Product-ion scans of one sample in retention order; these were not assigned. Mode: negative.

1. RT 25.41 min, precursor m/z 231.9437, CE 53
intense:
61.988
faint:
91.990 99.927 136.066 187.803 188.996

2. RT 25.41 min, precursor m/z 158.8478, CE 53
intense:
63.830 104.485 158.848
moderate:
54.318 58.685

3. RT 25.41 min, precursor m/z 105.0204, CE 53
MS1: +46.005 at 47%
intense:
59.014
moderate:
53.062 54.200 54.552 57.140 63.519 63.850 80.558 97.728
faint:
50.830

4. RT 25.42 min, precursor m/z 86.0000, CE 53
intense:
86.000
moderate:
50.697 52.588 55.370 73.255 75.512

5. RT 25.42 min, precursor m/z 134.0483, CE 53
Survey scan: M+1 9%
intense:
134.049
moderate:
51.788 64.435 64.439 65.672 95.855 104.620

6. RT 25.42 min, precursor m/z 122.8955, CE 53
intense:
50.307 80.914 92.392

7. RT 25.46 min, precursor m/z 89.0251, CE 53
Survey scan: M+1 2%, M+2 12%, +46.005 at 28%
intense:
89.025
faint:
50.498 52.465 57.097 71.014 73.912 76.226

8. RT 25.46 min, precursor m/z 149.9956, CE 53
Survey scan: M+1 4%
intense:
53.531 57.074 67.366 78.188 91.993 149.996

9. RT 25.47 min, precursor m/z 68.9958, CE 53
intense:
61.318

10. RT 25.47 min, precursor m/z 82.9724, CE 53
intense:
51.889 58.886 65.700 78.175

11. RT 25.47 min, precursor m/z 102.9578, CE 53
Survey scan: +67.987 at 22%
intense:
51.687 51.818 61.407 64.906 91.988 91.993

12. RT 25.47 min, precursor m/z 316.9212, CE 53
intense:
61.988
moderate:
91.991 181.792 263.996 269.240
faint:
56.005 83.107

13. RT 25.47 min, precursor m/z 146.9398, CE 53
intense:
61.988

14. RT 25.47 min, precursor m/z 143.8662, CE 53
intense:
58.862 62.053 76.466 82.979 94.608 100.896 106.323 127.761

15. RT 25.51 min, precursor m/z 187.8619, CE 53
intense:
61.988 141.870 159.880
faint:
187.862

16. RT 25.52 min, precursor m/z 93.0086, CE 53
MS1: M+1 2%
intense:
54.840 59.537 93.010

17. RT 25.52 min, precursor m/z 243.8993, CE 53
intense:
61.988
faint:
68.956 89.927 103.922 243.900

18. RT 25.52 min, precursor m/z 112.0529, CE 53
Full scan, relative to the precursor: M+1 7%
intense:
112.053
moderate:
55.588 58.120 64.919 74.751 91.989

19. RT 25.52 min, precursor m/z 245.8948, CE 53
intense:
61.988
faint:
68.996 91.989 91.993 197.826 219.137

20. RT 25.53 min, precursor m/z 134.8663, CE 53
intense:
65.015 92.026 134.867
moderate:
66.010 89.025 91.993
faint:
62.899 91.988 93.951 96.063

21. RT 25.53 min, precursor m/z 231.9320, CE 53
intense:
61.988
moderate:
91.992 99.927
faint:
130.073 152.126 204.822

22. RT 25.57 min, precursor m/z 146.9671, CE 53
intense:
61.988

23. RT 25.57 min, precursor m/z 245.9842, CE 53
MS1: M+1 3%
intense:
61.988
faint:
91.922 91.991

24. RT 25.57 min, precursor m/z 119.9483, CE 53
intense:
61.988
faint:
65.771 87.236 116.548

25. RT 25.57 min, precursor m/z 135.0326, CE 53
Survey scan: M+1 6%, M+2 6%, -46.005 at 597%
intense:
65.015 92.026 135.033
moderate:
89.025 91.989 91.993
faint:
66.010 106.030

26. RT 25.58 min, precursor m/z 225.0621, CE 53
intense:
61.988 87.926 91.992 104.929
moderate:
52.048 88.882 165.959

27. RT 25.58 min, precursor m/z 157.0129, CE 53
intense:
61.489 89.025 91.991 104.324 109.084 132.563

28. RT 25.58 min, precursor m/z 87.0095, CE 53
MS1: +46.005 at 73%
intense:
52.085 62.135 66.615 73.300

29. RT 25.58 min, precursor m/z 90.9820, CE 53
intense:
53.533 54.369 62.930 68.628

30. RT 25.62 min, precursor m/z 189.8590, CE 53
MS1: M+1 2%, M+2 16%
intense:
61.988 143.867 161.877
faint:
63.993 189.859

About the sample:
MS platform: Thermo Q Exactive Orbitrap
Preparation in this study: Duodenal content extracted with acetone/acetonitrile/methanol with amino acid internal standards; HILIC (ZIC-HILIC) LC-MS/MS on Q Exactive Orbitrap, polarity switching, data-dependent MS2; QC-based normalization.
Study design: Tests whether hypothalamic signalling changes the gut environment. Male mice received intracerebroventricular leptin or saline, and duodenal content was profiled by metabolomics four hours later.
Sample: run type: pooled QC; material: Duodenum; chromatography: HILIC; Merck SeQuant ZIC-HILIC (150 x 2.1 mm, 5 µm)
Dataset: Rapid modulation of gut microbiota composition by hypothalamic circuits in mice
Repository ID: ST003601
